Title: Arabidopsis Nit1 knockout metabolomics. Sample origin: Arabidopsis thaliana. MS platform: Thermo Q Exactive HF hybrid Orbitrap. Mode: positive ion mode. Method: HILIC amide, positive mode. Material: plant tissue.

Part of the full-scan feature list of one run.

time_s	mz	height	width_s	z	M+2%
357	354.1763	5.1e6	3	1	-
357	214.1019	9.3e5	4	-	-
358	476.2497	1.1e6	3	1	-
358	175.1483	7.4e6	3	1	-
358	383.1277	2.9e6	2	1	-
358	344.1028	1.9e6	3	1	-
358	302.1237	1.5e6	4	1	-
359	381.2024	2.8e6	3	1	-
359	500.1558	1.5e6	3	1	-
359	558.1910	8.8e5	2	-	-
359	118.0653	2.1e6	12	-	-
359	119.0527	1.8e6	3	-	-
359	366.1012	9.2e5	3	-	-
359	236.1396	8.8e5	3	-	-
359	496.1061	3.4e6	3	1	-
359	131.0686	3.2e6	2	-	-
359	479.0796	3.2e6	2	1	8
359	381.1121	2.3e6	3	1	-
359	448.2026	1.3e6	2	1	-
359	380.1039	1.2e6	3	-	-
359	386.1454	1.2e6	9	-	-
359	99.7785	1.1e6	3	-	-
359	219.0591	8.3e5	4	-	-
360	528.1808	9.5e5	2	1	-
360	418.1918	1.4e6	2	-	-
361	485.1659	5.7e6	3	1	5
361	483.1221	3.3e6	3	1	-
361	449.0688	3.3e6	3	1	8
361	351.1016	2.3e6	2	1	-
361	189.0483	1.8e6	3	-	-
361	174.0374	1.6e6	3	-	-
361	377.1460	1.5e6	3	1	-
361	461.2385	1.1e6	3	1	-
361	470.1452	1.1e6	3	1	-
361	208.0573	9.4e5	3	-	-
361	92.2759	9.2e5	3	-	-
361	117.0574	9.0e5	3	-	-
361	190.0562	8.7e5	3	-	-
361	304.0426	8.2e5	2	-	-
361	162.0373	8.2e5	3	-	-
361	141.0932	5.5e6	1	-	-
361	350.0937	2.1e6	2	-	-
361	90.0915	2.1e6	4	-	-
361	498.1701	2.0e6	2	1	-
361	498.0930	1.4e6	2	-	-
361	353.1171	9.2e5	3	-	-
361	222.0798	8.6e5	11	-	-
362	148.0250	5.7e6	3	1	8
362	328.0887	1.3e6	3	-	-
363	141.0869	2.0e6	4	1	-
363	635.2719	1.2e6	3	1	-
363	352.1606	1.2e6	3	-	-
363	388.1242	1.1e6	4	-	-
363	387.1397	9.9e5	2	1	-
363	367.1692	2.4e6	3	1	-
363	530.2249	1.4e6	3	1	-
363	139.0839	9.0e5	4	-	-
364	502.1925	4.1e6	3	1	5
364	168.0769	1.0e6	3	-	-
364	190.0501	4.9e6	3	1	-
364	507.1479	4.4e6	3	1	5
364	529.2034	1.3e6	3	-	-
364	684.2504	8.6e5	3	1	-
365	88.0758	6.2e6	3	-	-
365	523.1219	5.8e6	3	1	8
365	156.1133	4.5e6	5	-	-
365	325.1035	2.6e6	2	1	-
365	118.0864	1.7e6	26	-	-
365	84.0445	1.4e6	9	-	-
365	61.0399	1.0e6	37	-	-
365	132.1021	9.8e5	4	-	-
365	146.0635	3.3e6	24	-	-
365	379.0430	2.7e6	4	1	6
365	160.1333	1.4e6	3	-	-
365	148.0606	1.2e6	9	-	-
365	516.1805	1.1e6	2	1	-
365	400.1470	1.1e6	3	-	-
365	363.0692	9.6e5	4	1	29
365	543.2209	9.4e5	4	1	-
365	92.0370	8.8e5	9	-	-
366	465.1873	1.8e6	3	1	-
366	348.2749	1.4e6	3	1	-
366	527.2471	1.2e6	2	1	-
366	355.1868	3.9e6	3	1	-
366	118.0652	1.8e6	4	-	-
366	377.1687	1.8e6	2	1	-
366	393.1427	1.5e6	2	1	-
366	568.2606	1.2e6	3	1	-
366	589.1899	1.2e6	2	1	-
366	573.2161	1.0e6	2	1	-
366	418.1362	9.8e5	3	1	-
367	60.0559	1.2e6	5	-	-
367	334.1500	9.2e5	3	1	-
367	170.0926	1.6e6	3	1	-
367	356.1343	1.2e6	3	1	-
367	153.0408	9.2e5	2	-	-
367	481.2045	8.2e5	3	1	-
368	540.1272	1.8e6	5	1	6
368	511.1581	1.4e6	2	1	3
368	490.2286	1.4e6	3	1	-
368	323.1174	1.3e6	2	1	-
368	333.1560	1.1e6	2	1	-
368	487.1927	1.1e6	2	1	-
368	532.2504	8.5e5	3	-	-
368	524.1533	8.1e5	4	1	-
368	118.0976	1.4e6	3	-	-
369	61.0529	8.3e5	3	-	-
369	502.1713	3.3e6	4	1	6
369	472.1610	3.1e6	5	-	-
369	561.2196	2.8e6	3	1	6
369	566.2450	1.5e6	2	1	-
369	416.1672	9.0e5	3	1	-
369	74.0965	8.1e5	27	-	-
370	462.1400	1.4e6	2	1	-
370	471.1436	1.4e6	2	-	-
370	417.1330	8.6e5	2	1	-
370	120.1020	3.0e6	2	-	-
371	270.1549	9.4e5	2	-	-
371	157.0973	9.2e5	3	-	-
371	234.0199	7.3e6	3	-	-
371	241.1217	7.1e6	3	-	-
371	413.1027	2.3e6	2	-	-
371	218.0458	1.3e6	3	-	-
372	256.1391	1.4e6	4	-	-
372	245.1319	1.0e6	2	-	-
372	374.1448	5.5e6	2	1	-
372	422.1627	3.3e6	3	1	-
373	199.4631	3.7e6	6	-	-
373	381.8350	2.1e6	6	-	-
373	400.7488	2.0e6	6	-	-
373	159.1241	2.0e6	4	-	-
374	87.0682	5.1e6	3	-	-
374	152.0376	4.2e6	5	-	-
374	114.0915	5.0e6	6	-	-
374	192.7547	4.3e6	5	-	-
374	199.4594	4.3e6	5	-	-
374	400.7377	2.4e6	3	-	-
374	98.2789	1.7e6	5	-	-
374	67.2065	1.0e6	6	-	-
375	178.1263	4.8e6	3	-	-
375	65.1292	3.0e6	5	-	-
375	215.0867	2.9e6	7	-	-
375	67.2054	2.3e6	5	-	-
375	98.2770	2.0e6	5	-	-
375	146.5418	9.6e5	4	-	-
375	642.4043	8.5e5	5	-	-
375	98.0288	2.5e6	5	-	-
375	98.0308	2.1e6	5	-	-
375	65.1302	1.3e6	5	-	-
375	395.1116	3.1e6	3	-	-
375	86.0604	2.1e6	2	-	-
375	200.0637	1.8e6	4	-	-
376	195.3131	3.7e6	2	-	-
376	196.0442	3.5e6	6	-	-
376	213.0965	9.8e5	3	-	-
377	196.1120	6.9e6	6	-	-
377	196.8186	3.5e6	3	-	-
377	192.7510	3.5e6	6	-	-
377	195.3095	2.4e6	8	-	-
377	196.8234	2.1e6	4	-	-
377	310.1651	4.5e6	3	2	-
377	384.1867	1.8e6	2	-	-
378	196.0316	9.1e5	2	-	-
379	256.1392	5.4e6	3	-	-
379	239.1125	3.3e6	3	-	-
379	508.1885	1.3e6	4	-	-
379	617.2610	8.6e5	2	-	-
380	88.0758	7.3e6	3	-	-
380	150.0551	6.7e6	3	-	-
380	168.0657	3.4e6	3	-	-
380	507.1644	1.9e6	3	1	-
380	151.0789	5.3e6	4	1	-
380	313.1319	3.9e6	4	1	-
380	118.0862	1.4e6	2	-	-
380	517.2035	1.1e6	2	-	-
380	173.1286	8.1e5	2	-	-
381	487.1927	5.3e6	2	1	-
381	215.1505	3.9e6	3	-	-
381	283.1324	9.3e5	12	-	-
381	158.0272	5.0e6	7	-	-
381	205.1007	3.2e6	2	-	-
381	141.0005	1.9e6	16	-	-
381	164.1283	1.3e6	4	-	-
382	163.1330	2.2e6	32	-	-
382	231.1340	1.8e6	3	-	-
382	180.1019	8.4e5	2	-	-
382	400.1575	8.4e5	3	-	-
382	196.1121	9.3e5	4	-	-
382	347.1136	8.1e5	3	-	-
382	207.1381	4.1e6	3	1	-
382	473.2024	2.7e6	3	1	-
382	308.1494	1.6e6	2	2	-
382	152.0568	1.1e6	3	-	-
382	490.2290	1.0e6	3	1	-
382	668.2586	8.2e5	1	-	-
383	429.0766	6.6e6	9	1	15
383	814.3335	6.0e6	3	1	17
383	288.1080	5.3e6	2	1	-
383	608.1594	4.9e6	10	1	12
383	483.1647	2.4e6	2	-	-
383	506.2236	1.7e6	2	1	-
383	158.0813	1.3e6	16	-	-
383	436.2180	8.6e5	4	1	-
383	132.1020	8.4e5	4	-	-
383	403.1175	9.2e5	2	-	-
384	374.2025	6.8e6	3	1	5
384	309.1574	2.3e6	3	2	-
384	197.1730	1.8e6	33	-	-
384	150.1127	1.6e6	4	-	-
384	144.9823	1.0e6	13	-	-
385	76.0758	2.3e6	2	-	-
385	74.0965	1.5e6	7	-	-
385	116.0707	2.2e6	2	1	-
385	385.1068	8.4e5	3	1	-
385	162.0763	8.4e5	3	-	-
386	358.1500	4.5e6	4	1	-
386	118.0864	3.1e6	6	-	-
386	492.2444	2.4e6	5	1	-
386	492.2086	2.4e6	2	1	-
386	502.1713	2.3e6	3	1	-
386	278.1238	2.1e6	2	-	-
386	102.1279	1.5e6	13	-	-
386	209.1537	8.9e5	3	-	-
387	76.0758	4.3e6	2	1	-
387	218.0459	3.1e6	15	-	-
387	340.1607	2.8e6	3	1	-
387	255.1125	2.8e6	8	1	3
387	207.0654	2.7e6	2	1	-
387	118.0652	1.9e6	13	1	-
387	158.1177	1.3e6	2	-	-
387	300.1657	1.0e6	3	-	-
387	548.1919	8.8e5	3	-	-
387	116.1071	1.2e6	3	1	-
387	413.1027	6.3e6	9	1	-
387	243.1177	1.4e6	12	-	-
387	194.1543	1.2e6	31	-	-
388	443.1600	3.4e6	3	1	-
388	333.1561	1.2e6	2	1	-
388	231.1706	1.2e6	4	1	-
388	156.1133	1.2e6	15	-	-
388	61.0399	8.8e5	17	-	-
388	638.2167	8.8e5	3	1	-
388	199.1886	1.2e6	31	-	-
389	465.0968	8.2e5	3	1	-
389	130.0500	3.5e6	3	-	-
389	177.1058	3.2e6	4	1	4
389	242.1253	2.6e6	14	-	-
389	92.0370	8.1e5	2	-	-
390	266.1025	9.7e5	4	1	-
390	359.2183	9.0e5	3	1	-
390	255.1584	8.4e5	3	-	-
390	74.0965	2.2e6	6	-	-
390	483.1647	1.2e6	3	1	-
391	490.2287	2.8e6	3	1	-
391	288.1081	2.3e6	3	1	-
391	174.1127	2.2e6	4	-	-
391	518.2601	1.8e6	2	1	4
391	511.1581	1.1e6	3	1	-
391	130.0976	2.3e6	3	1	-
391	495.1840	1.2e6	3	1	-
392	88.0758	7.4e6	4	-	-
392	146.1653	2.1e6	6	-	-
392	351.1056	1.0e6	2	1	-
392	232.1198	9.9e5	15	-	-
392	160.1333	9.3e5	6	-	-
392	358.2074	4.8e6	2	1	-
392	335.1316	2.1e6	3	1	-
392	203.2233	2.0e6	3	1	-
392	285.1229	1.6e6	2	-	-
392	90.0914	1.2e6	1	-	-
392	190.1075	9.1e5	8	1	-
392	249.0872	8.4e5	3	1	-
393	330.1761	6.3e6	2	1	2
393	391.0908	4.2e6	2	1	-
393	397.1724	2.5e6	2	-	-
393	151.0966	2.3e6	2	-	-
393	411.1877	2.0e6	2	-	-
393	460.1792	1.6e6	1	-	-
393	375.1166	1.4e6	2	-	-
393	181.0530	1.4e6	4	-	-
393	102.1279	1.4e6	19	-	-
393	313.1500	1.3e6	2	1	-
393	548.1912	1.0e6	2	-	-
393	384.1768	9.3e5	2	-	-
393	442.2187	3.6e6	2	-	-
393	285.1481	3.3e6	2	-	-
393	130.0500	3.0e6	4	-	-
393	438.1972	2.4e6	3	1	-
393	118.0863	2.7e6	4	-	-
393	441.1791	1.3e6	3	-	-
393	129.0659	1.2e6	3	-	-
393	88.2817	1.0e6	3	-	-
393	147.0765	8.3e5	4	-	-
394	539.1767	1.7e6	2	1	-
394	73.0649	1.1e6	2	-	-
394	700.2818	1.1e6	3	1	-
394	494.1186	5.7e6	2	1	16
394	96.0808	3.1e6	3	1	-
394	381.1403	3.0e6	2	1	-
394	184.1156	3.0e6	2	1	4
394	138.1278	1.7e6	2	-	-
394	136.1122	1.5e6	2	-	-
394	103.5382	1.2e6	2	-	-
395	234.0983	2.6e6	3	-	-
395	185.1234	1.9e6	3	-	-
395	118.0652	1.8e6	21	-	-
395	180.0690	1.2e6	3	-	-
395	104.1071	8.6e5	7	-	-
395	202.1262	6.0e6	10	1	4
395	464.1684	3.2e6	4	1	-
395	74.0965	2.6e6	6	-	-
395	160.0969	1.6e6	2	-	-
395	382.1726	1.2e6	2	-	-
395	506.2236	9.4e5	2	1	-
396	164.1106	4.0e6	4	1	4
397	443.2980	5.0e6	2	1	-
397	358.1500	3.8e6	5	1	-
397	179.1068	2.8e6	4	1	-
397	492.2443	1.3e6	3	1	-
397	163.1119	1.3e6	5	1	26
397	402.1400	1.1e6	3	1	-
397	105.0700	8.7e5	4	-	-
398	411.1865	9.8e5	3	-	-
398	524.1768	1.8e6	4	1	-
398	490.1926	1.3e6	6	1	-
398	196.0746	1.9e6	8	-	-
398	231.1340	1.6e6	2	1	-
398	196.0725	1.5e6	7	-	-
398	355.1180	1.3e6	4	1	-
398	84.9114	1.1e6	7	-	-
398	122.0714	9.3e5	3	-	-
399	176.0742	5.6e6	3	1	5
399	145.1085	4.6e6	3	1	-
399	161.0632	2.0e6	2	-	-
399	303.1455	1.5e6	3	1	-
399	148.0792	1.0e6	2	-	-
399	130.0864	9.1e5	3	-	-
399	466.1924	8.5e5	2	-	-
399	84.0809	8.1e5	2	-	-
399	146.0602	5.3e6	2	1	10
399	352.1606	4.4e6	2	-	-
399	185.0446	2.2e6	2	-	-
399	741.2245	9.5e5	2	-	-
400	240.1456	4.1e6	3	1	-
400	240.0717	3.4e6	2	-	-
400	199.0634	3.0e6	3	-	-
400	240.1014	2.9e6	5	1	-
400	160.0606	1.8e6	3	-	-
400	471.1769	1.7e6	2	-	-
400	380.1919	1.5e6	1	-	-
400	313.0854	1.5e6	2	-	-
400	170.1177	1.4e6	4	-	-
400	191.0851	1.4e6	3	-	-
400	560.2347	1.1e6	4	1	-
400	85.0649	1.0e6	2	-	-
400	386.1449	9.0e5	3	-	-
400	332.1343	6.9e6	2	1	-
400	130.0500	6.1e6	8	-	-
400	265.1121	2.7e6	5	-	-
400	328.1969	2.1e6	2	-	-
400	191.1432	2.0e6	3	1	-
400	111.0918	1.6e6	10	-	-
400	588.2658	1.6e6	2	1	-
400	335.0612	1.4e6	3	-	-
400	369.0797	1.3e6	2	-	-
400	217.1185	1.2e6	3	-	-
400	188.1283	8.5e5	4	-	-
400	224.9780	8.3e5	2	-	-
400	170.0813	8.1e5	2	-	-
401	230.1526	4.3e6	2	-	-
401	118.0864	3.2e6	7	-	-
401	183.1494	2.5e6	2	-	-
401	100.1121	1.8e6	3	-	-
401	87.0918	1.2e6	10	-	-
401	230.1126	1.0e6	2	-	-
401	88.0758	6.4e6	8	-	-
401	74.0965	3.9e6	6	-	-
401	385.0535	3.1e6	3	1	-
401	125.0710	2.7e6	1	-	-
401	84.0445	2.0e6	20	-	-
401	254.1173	1.3e6	3	-	-
401	260.1902	1.0e6	2	-	-
401	287.2081	9.0e5	2	-	-
402	384.1769	5.6e6	2	1	-
402	146.1653	5.3e6	4	-	-
402	234.0199	4.3e6	3	-	-
402	355.1867	2.3e6	2	1	-
402	567.2667	2.1e6	2	-	-
402	400.2445	9.2e5	2	-	-
402	92.0370	9.1e5	3	-	-
402	438.2271	8.8e5	2	-	-
402	464.2030	8.5e5	2	-	-
402	267.1109	4.4e6	3	-	-
403	125.0711	7.4e6	2	1	-
403	276.1380	6.5e6	2	-	-
403	377.0749	2.9e6	2	1	-
403	95.0605	2.8e6	3	-	-
403	210.0797	2.5e6	2	1	9
403	112.8958	1.7e6	1	-	-
403	292.1328	1.5e6	3	-	-
